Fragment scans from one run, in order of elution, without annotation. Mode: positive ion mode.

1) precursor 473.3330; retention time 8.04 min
(313.212, 100)
(455.312, 67)
(314.218, 60)
(437.298, 37)
(438.311, 35)
(439.315, 31)
(456.312, 18)
(440.319, 15)
(303.228, 12)
(381.328, 12)
(329.206, 12)
(287.192, 11)
(437.339, 11)
(452.302, 10)
(326.219, 10)
(365.318, 10)
(147.119, 10)
(137.056, 9)
(177.086, 8)
(301.214, 8)
(330.206, 8)
(264.088, 8)
(161.055, 7)
(401.383, 7)
(471.292, 7)
(315.230, 7)
(194.115, 7)
(223.111, 7)

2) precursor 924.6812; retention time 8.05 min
(922.012, 100)
(473.323, 72)
(474.328, 49)
(313.213, 36)
(455.309, 36)
(923.013, 34)
(439.314, 27)
(440.323, 16)
(789.977, 16)
(456.315, 15)
(314.225, 13)
(475.337, 11)
(315.221, 10)
(437.301, 10)
(444.149, 10)
(924.670, 10)
(233.114, 10)
(528.291, 9)
(677.985, 9)
(147.087, 9)
(95.045, 9)
(489.234, 9)
(320.987, 8)
(457.323, 8)
(155.079, 8)
(269.164, 8)
(461.282, 8)
(698.345, 8)

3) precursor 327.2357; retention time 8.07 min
(325.279, 100)
(307.161, 74)
(284.182, 70)
(281.174, 69)
(215.107, 68)
(287.345, 65)
(183.101, 64)
(251.119, 62)
(286.306, 62)
(266.168, 61)
(290.223, 61)
(285.173, 58)
(191.074, 52)
(309.275, 52)
(317.197, 52)
(187.177, 51)
(211.153, 49)
(265.196, 49)
(267.263, 49)
(289.291, 49)
(159.115, 48)
(287.171, 48)

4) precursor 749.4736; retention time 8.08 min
(747.429, 100)
(679.420, 53)
(746.426, 49)
(577.214, 40)
(441.326, 39)
(497.261, 39)
(643.420, 36)
(401.229, 35)
(186.089, 34)
(133.823, 33)
(178.060, 33)
(342.226, 32)
(344.195, 32)
(413.230, 32)
(205.080, 31)
(431.235, 31)
(233.099, 30)
(230.046, 30)
(347.074, 30)
(367.200, 30)
(457.276, 30)
(699.429, 30)
(686.447, 29)
(228.112, 29)
(370.167, 29)
(235.106, 28)
(255.176, 28)
(324.219, 28)

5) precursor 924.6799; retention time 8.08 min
(922.007, 100)
(473.325, 38)
(923.017, 21)
(474.332, 20)
(313.211, 16)
(455.306, 16)
(677.998, 11)
(327.229, 11)
(789.994, 9)
(456.313, 8)
(439.315, 8)
(457.318, 7)
(568.203, 7)
(611.811, 7)
(314.283, 7)
(719.248, 7)
(763.413, 7)
(254.096, 7)
(921.872, 7)
(924.682, 7)
(168.072, 7)
(337.252, 6)
(422.442, 6)
(424.289, 6)
(806.371, 6)
(177.084, 6)
(189.098, 6)
(189.123, 6)

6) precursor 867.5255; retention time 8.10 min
(595.348, 100)
(493.275, 55)
(697.363, 53)
(567.320, 48)
(295.147, 43)
(521.309, 38)
(794.476, 35)
(419.241, 34)
(323.182, 32)
(793.472, 29)
(766.432, 29)
(349.208, 28)
(369.191, 24)
(780.455, 24)
(779.467, 22)
(421.289, 21)
(765.426, 21)
(596.347, 21)
(582.316, 21)
(779.428, 21)
(397.181, 20)
(581.327, 20)
(623.341, 20)
(411.198, 18)
(549.403, 18)
(593.406, 18)
(414.652, 18)
(684.362, 17)

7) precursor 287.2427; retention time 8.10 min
(105.069, 100)
(269.224, 76)
(175.113, 72)
(244.232, 64)
(131.083, 60)
(285.194, 48)
(214.171, 45)
(285.135, 45)
(188.065, 44)
(201.168, 42)
(103.075, 41)
(270.224, 41)
(185.137, 40)
(186.135, 39)
(157.015, 38)
(161.094, 38)
(242.196, 36)
(209.113, 36)
(213.170, 36)
(217.161, 35)
(245.163, 35)
(200.162, 32)
(103.053, 31)
(241.144, 31)
(281.801, 31)
(159.110, 30)
(128.075, 30)
(268.298, 30)

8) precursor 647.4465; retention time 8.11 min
(343.194, 100)
(344.196, 26)
(345.199, 16)
(361.204, 13)
(347.185, 5)
(645.377, 4)
(253.139, 3)
(644.485, 3)
(168.984, 3)
(252.009, 3)
(109.060, 3)
(391.263, 3)
(551.261, 3)
(417.230, 3)
(489.273, 3)
(549.249, 3)
(279.161, 3)
(329.228, 3)
(403.119, 3)
(282.279, 3)
(613.387, 3)
(208.098, 3)
(245.088, 3)
(161.107, 2)
(460.337, 2)
(479.121, 2)
(608.497, 2)
(315.293, 2)

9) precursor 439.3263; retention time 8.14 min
(437.232, 100)
(437.300, 96)
(120.051, 67)
(293.218, 63)
(363.246, 61)
(308.181, 60)
(359.167, 59)
(280.163, 58)
(209.075, 57)
(356.071, 57)
(280.044, 54)
(305.100, 54)
(72.896, 53)
(224.025, 53)
(301.207, 53)
(304.148, 53)
(213.074, 52)
(269.258, 52)
(367.698, 52)
(109.102, 51)
(337.201, 51)
(205.114, 50)
(136.045, 48)
(159.112, 48)
(197.088, 48)
(206.170, 48)
(331.161, 48)
(348.953, 48)

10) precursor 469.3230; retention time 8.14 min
(467.533, 100)
(466.532, 91)
(467.295, 59)
(391.275, 33)
(466.308, 30)
(137.059, 29)
(142.074, 29)
(339.225, 28)
(450.340, 28)
(297.157, 27)
(202.896, 27)
(135.118, 26)
(372.223, 24)
(256.966, 24)
(313.204, 24)
(121.100, 23)
(229.163, 23)
(351.179, 23)
(361.341, 22)
(467.724, 22)
(215.037, 21)
(242.286, 21)
(301.115, 21)
(369.184, 21)
(279.185, 21)
(356.266, 21)
(223.147, 20)
(263.131, 20)

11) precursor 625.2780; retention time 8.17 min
(521.252, 100)
(493.258, 98)
(538.252, 96)
(451.200, 88)
(466.234, 74)
(537.242, 71)
(465.222, 62)
(565.238, 62)
(452.218, 57)
(623.255, 56)
(547.238, 54)
(539.260, 53)
(494.257, 51)
(343.190, 46)
(522.260, 43)
(523.231, 43)
(325.213, 40)
(509.229, 36)
(504.252, 36)
(622.405, 36)
(387.263, 35)
(581.268, 34)
(351.258, 33)
(566.250, 33)
(349.205, 32)
(347.078, 30)
(503.918, 30)
(201.135, 29)

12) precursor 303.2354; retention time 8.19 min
(281.179, 100)
(299.188, 72)
(301.127, 57)
(282.179, 52)
(178.113, 45)
(262.204, 40)
(280.212, 39)
(203.104, 38)
(287.237, 29)
(242.131, 28)
(145.096, 24)
(240.190, 23)
(249.183, 23)
(160.100, 22)
(161.097, 22)
(217.161, 22)
(261.185, 22)
(153.023, 21)
(203.189, 21)
(261.246, 21)
(263.244, 20)
(169.100, 20)
(199.147, 20)
(205.111, 20)
(271.215, 20)
(133.102, 20)
(154.081, 20)
(194.157, 20)

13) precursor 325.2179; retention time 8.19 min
(271.213, 100)
(243.230, 84)
(299.186, 80)
(271.720, 67)
(167.139, 63)
(280.213, 60)
(262.206, 58)
(281.181, 57)
(264.246, 56)
(152.905, 51)
(165.125, 51)
(195.187, 51)
(268.765, 51)
(317.185, 51)
(246.233, 50)
(193.046, 49)
(205.089, 49)
(323.330, 49)
(265.249, 48)
(174.966, 47)
(263.241, 47)
(197.082, 46)
(226.228, 46)
(257.090, 46)
(307.189, 44)
(185.010, 43)
(131.011, 42)
(247.092, 42)

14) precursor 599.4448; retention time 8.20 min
(319.193, 100)
(337.203, 43)
(320.194, 33)
(281.191, 10)
(599.437, 9)
(323.184, 7)
(338.211, 7)
(186.124, 7)
(338.250, 6)
(415.251, 6)
(161.087, 5)
(259.127, 5)
(295.122, 5)
(521.329, 5)
(384.229, 5)
(561.417, 5)
(579.430, 5)
(206.888, 5)
(511.330, 5)
(597.363, 5)
(355.210, 5)
(267.166, 5)
(339.214, 5)
(511.240, 5)
(229.156, 5)
(244.216, 5)
(317.208, 5)
(354.742, 5)

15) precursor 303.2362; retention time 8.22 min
(281.177, 100)
(243.232, 62)
(301.126, 59)
(287.235, 35)
(221.148, 35)
(299.184, 34)
(123.117, 33)
(236.175, 31)
(282.177, 31)
(178.111, 30)
(263.238, 26)
(164.150, 24)
(237.113, 23)
(290.209, 23)
(259.210, 23)
(193.163, 22)
(290.718, 22)
(260.198, 22)
(143.110, 22)
(223.098, 21)
(117.093, 21)
(187.119, 21)
(262.711, 21)
(262.189, 20)
(98.107, 20)
(107.068, 20)
(111.121, 20)
(204.189, 20)

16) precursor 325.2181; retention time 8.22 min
(281.181, 100)
(147.118, 52)
(245.088, 47)
(299.185, 46)
(322.308, 45)
(225.224, 44)
(286.323, 42)
(191.096, 42)
(151.077, 39)
(229.096, 38)
(237.121, 38)
(280.726, 38)
(287.189, 37)
(293.122, 37)
(294.189, 37)
(282.184, 36)
(320.189, 35)
(210.985, 35)
(264.233, 35)
(317.201, 35)
(323.212, 35)
(174.151, 33)
(210.095, 33)
(226.052, 33)
(141.086, 31)
(277.090, 31)
(282.222, 31)
(243.234, 29)

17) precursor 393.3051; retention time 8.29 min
(177.125, 100)
(291.193, 56)
(375.288, 49)
(222.160, 47)
(251.162, 39)
(263.161, 29)
(149.094, 23)
(376.288, 21)
(250.188, 11)
(325.236, 10)
(178.128, 10)
(223.169, 10)
(193.120, 10)
(292.195, 10)
(313.213, 10)
(277.179, 10)
(250.146, 9)
(377.303, 9)
(151.024, 8)
(249.144, 8)
(391.251, 8)
(229.102, 8)
(232.073, 8)
(245.244, 8)
(176.117, 8)
(194.118, 7)
(282.203, 7)
(325.207, 7)

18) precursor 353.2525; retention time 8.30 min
(335.293, 100)
(149.129, 55)
(161.046, 55)
(331.313, 51)
(293.190, 49)
(290.118, 48)
(251.198, 46)
(155.106, 45)
(268.139, 45)
(287.098, 45)
(205.160, 43)
(272.317, 43)
(312.321, 43)
(93.053, 42)
(235.089, 42)
(101.007, 40)
(313.289, 39)
(351.185, 39)
(277.213, 38)
(132.051, 37)
(211.167, 37)
(264.055, 37)
(151.112, 36)
(217.070, 36)
(288.922, 36)
(351.250, 36)
(156.144, 35)
(328.198, 35)

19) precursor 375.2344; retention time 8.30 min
(359.294, 100)
(373.274, 84)
(122.072, 80)
(131.933, 71)
(239.952, 71)
(276.250, 65)
(227.205, 63)
(248.145, 61)
(292.148, 61)
(371.904, 61)
(319.196, 59)
(309.125, 57)
(181.098, 53)
(305.069, 51)
(360.286, 49)
(372.338, 49)
(307.088, 47)
(332.261, 47)
(338.181, 43)
(369.211, 43)

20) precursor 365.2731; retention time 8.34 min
(263.162, 100)
(222.159, 54)
(319.195, 46)
(347.259, 45)
(149.094, 36)
(110.031, 34)
(223.161, 25)
(363.159, 24)
(348.267, 24)
(151.035, 23)
(151.073, 21)
(193.119, 21)
(292.196, 20)
(335.196, 20)
(237.146, 18)
(277.180, 18)
(337.206, 16)
(163.157, 16)
(305.246, 15)
(251.165, 14)
(175.077, 13)
(226.955, 13)
(270.174, 13)
(239.163, 13)
(181.119, 13)
(342.119, 13)
(139.989, 13)
(245.990, 13)

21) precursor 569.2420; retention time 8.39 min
(362.926, 100)
(567.397, 45)
(531.273, 40)
(151.109, 39)
(208.046, 37)
(341.258, 35)
(377.184, 35)
(465.295, 35)
(106.079, 35)
(294.172, 35)
(321.237, 35)
(551.382, 35)
(149.085, 34)
(282.169, 34)
(154.121, 33)
(202.132, 33)
(231.155, 33)
(327.052, 33)
(368.236, 33)
(427.299, 33)
(485.955, 33)
(291.118, 32)
(313.211, 32)
(199.108, 31)
(220.940, 31)
(261.185, 31)
(80.061, 30)
(177.110, 30)

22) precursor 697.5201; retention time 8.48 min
(355.228, 100)
(365.267, 98)
(366.268, 49)
(235.128, 44)
(356.230, 25)
(226.952, 14)
(288.929, 12)
(137.059, 11)
(236.129, 10)
(239.164, 10)
(188.005, 10)
(642.279, 10)
(234.121, 9)
(349.819, 9)
(468.387, 9)
(77.970, 9)
(243.179, 9)
(343.048, 9)
(679.405, 9)
(365.345, 9)
(284.155, 9)
(233.148, 9)
(161.082, 8)
(288.966, 8)
(293.126, 8)
(354.312, 8)
(366.123, 8)
(571.362, 8)

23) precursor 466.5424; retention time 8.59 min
(463.284, 100)
(449.344, 73)
(423.318, 71)
(167.057, 70)
(425.204, 66)
(464.416, 58)
(464.313, 58)
(370.332, 57)
(464.329, 56)
(345.204, 53)
(258.099, 52)
(464.750, 50)
(131.033, 45)
(423.350, 44)
(139.112, 43)
(196.055, 43)
(298.140, 42)
(379.235, 42)
(433.675, 42)
(240.066, 41)
(121.100, 40)
(190.099, 40)
(214.075, 40)
(241.054, 40)
(343.210, 40)
(372.169, 40)
(379.178, 39)
(425.035, 39)

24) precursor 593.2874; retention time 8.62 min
(533.253, 100)
(461.228, 37)
(460.218, 36)
(535.256, 35)
(446.209, 27)
(534.258, 25)
(520.241, 19)
(591.360, 19)
(576.380, 17)
(551.279, 16)
(591.250, 16)
(225.158, 15)
(459.220, 15)
(506.225, 15)
(438.188, 15)
(434.240, 14)
(519.229, 14)
(431.193, 14)
(575.262, 14)
(175.145, 13)
(473.230, 13)
(549.212, 13)
(151.077, 12)
(143.086, 12)
(169.067, 12)
(240.236, 12)
(371.259, 12)
(507.213, 12)

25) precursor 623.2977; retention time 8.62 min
(549.251, 100)
(591.259, 42)
(503.245, 41)
(485.242, 34)
(503.199, 32)
(515.237, 32)
(531.247, 32)
(276.157, 30)
(467.160, 27)
(535.287, 26)
(165.092, 24)
(532.238, 24)
(430.266, 23)
(550.258, 22)
(592.269, 22)
(591.367, 22)
(286.148, 21)
(516.206, 21)
(559.233, 21)
(313.092, 21)
(560.228, 21)
(563.267, 21)
(578.252, 21)
(159.115, 20)
(205.163, 20)
(292.989, 20)
(456.141, 20)
(494.234, 20)

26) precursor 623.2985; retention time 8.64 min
(591.264, 100)
(549.242, 90)
(559.227, 89)
(531.238, 82)
(476.206, 54)
(515.242, 52)
(532.232, 47)
(485.232, 44)
(516.244, 40)
(606.284, 37)
(592.271, 35)
(459.202, 34)
(486.233, 34)
(477.223, 30)
(487.205, 30)
(545.255, 30)
(561.217, 29)
(550.246, 29)
(533.255, 27)
(591.081, 27)
(195.067, 26)
(554.251, 26)
(237.225, 25)
(487.255, 25)
(249.083, 24)
(309.205, 24)
(563.290, 24)
(160.098, 24)

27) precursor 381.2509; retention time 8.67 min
(295.195, 100)
(365.317, 64)
(361.283, 47)
(121.102, 46)
(296.191, 44)
(209.136, 43)
(379.286, 40)
(301.214, 38)
(255.202, 37)
(245.220, 36)
(285.169, 36)
(351.280, 34)
(175.111, 33)
(182.114, 33)
(264.936, 32)
(374.206, 32)
(362.219, 32)
(359.248, 31)
(379.250, 31)
(145.950, 30)
(231.095, 30)
(143.084, 29)
(155.079, 29)
(187.054, 29)
(309.146, 29)
(147.113, 29)
(105.071, 28)
(159.118, 28)

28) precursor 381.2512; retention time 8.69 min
(379.258, 100)
(365.315, 80)
(379.281, 79)
(197.130, 71)
(361.309, 71)
(175.156, 69)
(295.191, 65)
(211.141, 64)
(332.666, 57)
(343.199, 55)
(195.132, 51)
(125.099, 50)
(206.197, 50)
(337.297, 50)
(213.205, 50)
(217.064, 50)
(123.119, 49)
(203.175, 47)
(225.122, 47)
(182.152, 46)
(210.231, 46)
(336.686, 46)
(165.126, 45)
(273.086, 45)
(351.226, 44)
(364.294, 44)
(217.158, 43)
(245.160, 43)

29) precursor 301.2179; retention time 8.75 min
(258.251, 100)
(257.247, 42)
(240.241, 41)
(259.249, 13)
(276.264, 8)
(122.956, 6)
(176.224, 6)
(184.891, 6)
(200.185, 6)
(299.148, 6)
(299.122, 5)
(275.258, 5)
(166.168, 5)
(270.291, 5)
(122.103, 5)
(125.135, 5)
(129.063, 5)
(187.169, 5)
(136.119, 5)
(241.242, 4)
(111.113, 4)
(127.054, 4)
(169.036, 4)
(242.112, 4)
(260.242, 4)
(283.203, 4)
(125.097, 4)
(163.941, 4)

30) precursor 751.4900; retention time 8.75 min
(749.457, 100)
(733.461, 48)
(239.093, 37)
(415.243, 32)
(527.291, 30)
(471.275, 30)
(431.247, 29)
(665.398, 29)
(415.210, 28)
(337.312, 28)
(747.445, 28)
(153.052, 27)
(621.338, 27)
(488.264, 26)
(544.284, 26)
(247.085, 25)
(472.270, 25)
(251.085, 23)
(359.212, 22)
(417.241, 22)
(437.236, 22)
(734.401, 22)
(734.467, 22)
(347.144, 22)
(400.254, 22)
(343.223, 21)
(623.364, 21)
(229.124, 21)

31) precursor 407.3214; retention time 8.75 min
(277.176, 100)
(389.301, 25)
(278.182, 18)
(367.333, 10)
(185.135, 9)
(276.173, 9)
(405.328, 7)
(177.123, 7)
(391.346, 6)
(357.315, 6)
(280.160, 6)
(391.306, 6)
(395.685, 6)
(217.161, 5)
(236.169, 5)
(222.194, 5)
(233.105, 5)
(376.319, 5)
(123.042, 5)
(250.190, 5)
(279.212, 5)
(295.206, 5)
(232.122, 5)
(333.258, 5)
(178.126, 5)
(381.188, 5)
(135.118, 5)
(207.134, 5)

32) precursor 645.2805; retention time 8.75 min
(537.225, 100)
(538.227, 45)
(607.425, 28)
(554.231, 26)
(608.425, 24)
(643.411, 20)
(542.226, 20)
(311.162, 18)
(626.436, 17)
(539.244, 17)
(511.257, 16)
(581.213, 16)
(566.424, 15)
(509.195, 15)
(602.413, 14)
(625.431, 14)
(540.237, 14)
(572.233, 13)
(510.226, 12)
(523.216, 12)
(595.261, 12)
(413.288, 12)
(322.133, 11)
(145.059, 11)
(171.118, 11)
(317.176, 11)
(337.303, 11)
(329.169, 11)

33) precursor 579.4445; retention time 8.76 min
(301.212, 100)
(302.214, 27)
(577.355, 4)
(303.214, 4)
(576.361, 3)
(214.087, 3)
(334.087, 2)
(325.221, 2)
(110.033, 2)
(450.205, 2)
(405.172, 2)
(267.172, 2)
(370.121, 2)
(577.822, 2)
(489.190, 2)
(543.356, 2)
(239.235, 2)
(166.055, 2)
(301.143, 2)

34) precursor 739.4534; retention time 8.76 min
(736.460, 100)
(337.311, 90)
(735.469, 89)
(349.198, 73)
(477.244, 72)
(338.308, 62)
(613.334, 58)
(737.481, 52)
(301.205, 51)
(573.305, 51)
(139.072, 45)
(323.177, 43)
(182.055, 42)
(532.302, 38)
(351.222, 38)
(422.301, 38)
(217.117, 36)
(339.222, 34)
(574.312, 34)
(614.343, 34)
(405.225, 33)
(407.309, 33)
(571.329, 33)
(575.305, 31)
(407.205, 31)
(531.287, 30)
(271.169, 28)
(433.273, 28)

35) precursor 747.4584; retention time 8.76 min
(745.480, 100)
(745.429, 45)
(311.160, 28)
(527.299, 25)
(553.324, 22)
(601.356, 22)
(597.355, 22)
(743.463, 22)
(619.357, 21)
(591.326, 20)
(661.362, 19)
(731.471, 19)
(301.212, 19)
(525.313, 19)
(681.419, 19)
(529.353, 18)
(337.304, 18)
(375.139, 18)
(583.344, 17)
(728.494, 17)
(343.184, 16)
(357.198, 16)
(494.300, 16)
(555.283, 16)
(659.385, 16)
(497.289, 16)
(623.354, 16)
(317.132, 15)

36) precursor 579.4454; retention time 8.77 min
(301.211, 100)
(302.212, 17)
(576.349, 5)
(577.371, 4)
(220.053, 4)
(303.216, 3)
(334.086, 2)
(93.070, 2)
(174.109, 2)

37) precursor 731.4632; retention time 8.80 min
(729.423, 100)
(727.472, 65)
(301.206, 64)
(463.297, 60)
(685.402, 60)
(728.467, 55)
(615.364, 52)
(660.288, 45)
(563.335, 43)
(406.077, 42)
(415.176, 42)
(235.094, 42)
(341.211, 42)
(603.375, 42)
(621.373, 41)
(729.466, 41)
(622.369, 40)
(397.240, 40)
(451.299, 38)
(604.369, 36)
(464.308, 35)
(606.347, 34)
(359.214, 33)
(644.402, 33)
(686.416, 33)
(687.399, 33)
(99.080, 32)
(415.242, 32)

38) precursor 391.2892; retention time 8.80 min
(263.161, 100)
(262.190, 37)
(303.189, 21)
(331.182, 15)
(264.167, 14)
(389.258, 12)
(313.171, 12)
(149.029, 11)
(280.170, 10)
(349.320, 10)
(138.065, 9)
(177.118, 9)
(184.894, 9)
(175.111, 9)
(264.193, 9)
(139.018, 9)
(246.127, 9)
(372.226, 9)
(376.319, 9)
(179.078, 8)
(291.198, 8)
(241.196, 8)
(247.083, 8)
(262.940, 8)
(361.269, 8)
(388.359, 8)
(107.084, 8)
(165.031, 8)

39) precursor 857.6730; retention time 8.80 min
(301.210, 100)
(302.216, 20)
(207.080, 8)
(497.250, 8)
(392.284, 8)
(269.131, 7)
(425.339, 7)
(345.206, 7)
(395.131, 7)
(109.089, 7)
(443.272, 7)
(488.393, 7)
(587.342, 7)
(733.392, 7)
(127.978, 7)
(267.162, 7)
(355.189, 7)
(656.250, 7)
(854.585, 7)
(318.720, 6)
(355.219, 6)
(469.258, 6)
(578.195, 6)
(140.954, 6)
(154.064, 6)
(286.859, 6)
(458.324, 6)
(459.270, 6)

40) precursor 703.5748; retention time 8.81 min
(301.211, 100)
(302.214, 22)
(701.446, 12)
(700.440, 9)
(317.205, 7)
(486.240, 6)
(537.223, 6)
(571.326, 6)
(400.243, 6)
(202.093, 5)
(279.233, 5)
(519.341, 5)
(327.189, 4)
(699.438, 4)
(316.797, 4)
(419.243, 4)
(107.087, 4)
(333.284, 4)
(176.087, 4)
(304.266, 4)
(193.088, 4)
(406.250, 4)
(442.196, 4)
(644.349, 4)
(244.201, 4)
(313.151, 4)
(449.310, 4)
(450.282, 4)

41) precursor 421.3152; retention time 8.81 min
(295.193, 100)
(313.204, 69)
(421.311, 47)
(341.195, 20)
(296.199, 14)
(331.217, 13)
(323.205, 13)
(419.306, 13)
(389.129, 12)
(325.244, 11)
(342.200, 10)
(78.885, 10)
(154.052, 10)
(161.094, 10)
(336.218, 10)
(297.205, 9)
(178.900, 9)
(401.223, 9)
(117.078, 9)
(125.983, 9)
(230.167, 8)
(358.313, 8)
(378.303, 8)
(418.316, 8)
(287.142, 8)
(406.254, 8)
(356.225, 8)
(387.329, 8)

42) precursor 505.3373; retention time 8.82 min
(465.328, 100)
(437.185, 92)
(485.350, 86)
(251.192, 85)
(163.129, 79)
(256.264, 79)
(195.067, 76)
(177.047, 74)
(177.123, 74)
(219.142, 74)
(209.081, 72)
(136.040, 71)
(149.134, 71)
(238.041, 71)
(366.260, 71)
(180.060, 69)
(267.130, 69)
(388.230, 68)
(437.244, 68)
(259.130, 67)
(319.025, 67)
(388.854, 67)
(133.094, 64)
(241.048, 63)
(445.292, 63)
(297.115, 61)
(313.270, 61)
(334.116, 61)

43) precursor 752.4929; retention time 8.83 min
(749.467, 100)
(750.455, 64)
(623.356, 51)
(527.296, 51)
(301.205, 37)
(359.208, 36)
(665.419, 36)
(735.461, 34)
(748.425, 33)
(373.164, 32)
(624.349, 32)
(734.506, 32)
(358.204, 30)
(308.128, 29)
(413.409, 28)
(377.260, 27)
(485.251, 27)
(487.290, 27)
(734.457, 27)
(209.094, 27)
(461.295, 27)
(235.026, 25)
(733.460, 25)
(335.161, 25)
(419.233, 25)
(568.333, 25)
(583.351, 25)
(153.053, 24)

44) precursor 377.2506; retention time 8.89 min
(375.263, 100)
(229.111, 71)
(355.785, 71)
(339.686, 69)
(375.192, 67)
(214.104, 64)
(265.136, 61)
(336.299, 61)
(241.072, 59)
(357.231, 59)
(162.053, 57)
(196.072, 56)
(227.064, 56)
(296.199, 56)
(333.301, 55)
(323.040, 54)
(339.220, 51)
(219.201, 50)
(95.085, 49)
(301.211, 49)
(359.243, 49)
(309.135, 48)
(221.153, 46)
(249.148, 46)
(295.189, 46)
(337.171, 46)
(153.016, 45)
(313.198, 45)

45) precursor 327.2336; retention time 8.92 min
(325.328, 100)
(324.326, 73)
(265.251, 60)
(248.240, 36)
(125.093, 36)
(247.244, 36)
(284.294, 35)
(295.199, 32)
(325.161, 30)
(288.290, 27)
(266.259, 26)
(272.156, 26)
(285.272, 26)
(135.120, 22)
(149.134, 22)
(227.203, 22)
(247.173, 22)
(304.179, 22)
(158.125, 21)
(110.029, 21)
(177.162, 21)
(283.249, 21)
(183.152, 20)
(276.696, 20)
(157.122, 20)
(261.126, 20)
(141.162, 19)
(164.147, 19)

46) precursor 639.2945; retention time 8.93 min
(565.244, 100)
(566.247, 72)
(401.340, 49)
(465.225, 32)
(383.330, 27)
(580.257, 25)
(521.253, 24)
(275.231, 23)
(567.251, 22)
(637.370, 22)
(534.217, 21)
(183.079, 21)
(575.218, 21)
(607.259, 21)
(217.137, 19)
(257.115, 19)
(402.343, 19)
(123.117, 18)
(404.486, 18)
(479.238, 18)
(482.280, 18)
(573.390, 18)
(465.269, 17)
(637.316, 17)
(385.243, 17)
(443.234, 17)
(129.072, 16)
(267.113, 15)

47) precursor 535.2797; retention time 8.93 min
(533.255, 100)
(507.278, 66)
(435.252, 64)
(515.240, 60)
(533.344, 30)
(447.217, 29)
(433.214, 26)
(283.273, 24)
(488.243, 23)
(394.217, 23)
(454.336, 23)
(393.025, 22)
(517.281, 22)
(520.252, 22)
(500.212, 21)
(123.079, 21)
(338.125, 21)
(356.153, 21)
(211.141, 20)
(372.191, 20)
(471.810, 20)
(531.984, 20)
(105.071, 20)
(506.233, 20)
(335.784, 20)
(488.212, 20)
(219.098, 19)
(235.090, 19)

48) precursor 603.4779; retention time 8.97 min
(321.208, 100)
(339.222, 62)
(322.216, 25)
(357.227, 15)
(340.223, 14)
(121.104, 9)
(400.191, 8)
(601.369, 8)
(535.265, 8)
(135.115, 7)
(302.238, 7)
(521.174, 7)
(340.145, 7)
(284.306, 7)
(497.352, 7)
(134.069, 6)
(201.174, 6)
(204.149, 6)
(367.121, 6)
(174.093, 6)
(235.081, 6)
(313.271, 6)
(588.360, 6)
(317.215, 6)
(553.872, 6)
(560.698, 6)
(192.068, 6)
(205.083, 6)

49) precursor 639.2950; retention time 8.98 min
(565.244, 100)
(566.244, 65)
(383.330, 37)
(521.258, 29)
(481.254, 25)
(401.337, 21)
(480.256, 21)
(637.398, 21)
(635.440, 18)
(637.457, 17)
(402.345, 17)
(365.324, 16)
(226.150, 16)
(503.239, 16)
(493.260, 16)
(384.330, 15)
(504.241, 15)
(580.254, 15)
(567.244, 15)
(264.285, 14)
(635.382, 13)
(187.114, 13)
(403.147, 12)
(409.183, 12)
(465.228, 12)
(313.260, 11)
(195.120, 11)
(485.262, 11)

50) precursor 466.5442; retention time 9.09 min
(463.281, 100)
(464.317, 96)
(446.374, 92)
(328.232, 76)
(395.206, 68)
(165.125, 61)
(428.263, 56)
(283.290, 54)
(385.232, 53)
(423.325, 53)
(357.202, 52)
(121.061, 51)
(309.108, 51)
(317.102, 51)
(444.820, 51)
(173.993, 50)
(237.109, 50)
(265.883, 50)
(463.210, 50)
(124.073, 49)
(464.284, 49)
(391.275, 48)
(451.337, 48)
(231.174, 47)
(237.216, 46)
(165.096, 45)
(299.109, 45)
(321.216, 45)

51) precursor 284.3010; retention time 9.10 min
(265.248, 100)
(266.252, 88)
(182.162, 67)
(181.162, 62)
(149.127, 58)
(153.127, 56)
(125.095, 55)
(129.066, 55)
(267.150, 55)
(269.174, 55)
(107.083, 51)
(167.181, 50)
(200.171, 50)
(167.142, 49)
(247.236, 49)
(105.067, 48)
(223.197, 48)
(282.276, 48)
(117.962, 46)
(195.173, 45)
(118.922, 43)
(223.156, 43)
(199.172, 39)

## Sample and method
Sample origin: Cyanobacteria
Instrument: maXis
Preparation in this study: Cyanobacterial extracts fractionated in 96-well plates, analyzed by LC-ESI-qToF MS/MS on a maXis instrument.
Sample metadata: method: LC-ESI-qToF MS/MS, maXis
Project: Cyanobacteria
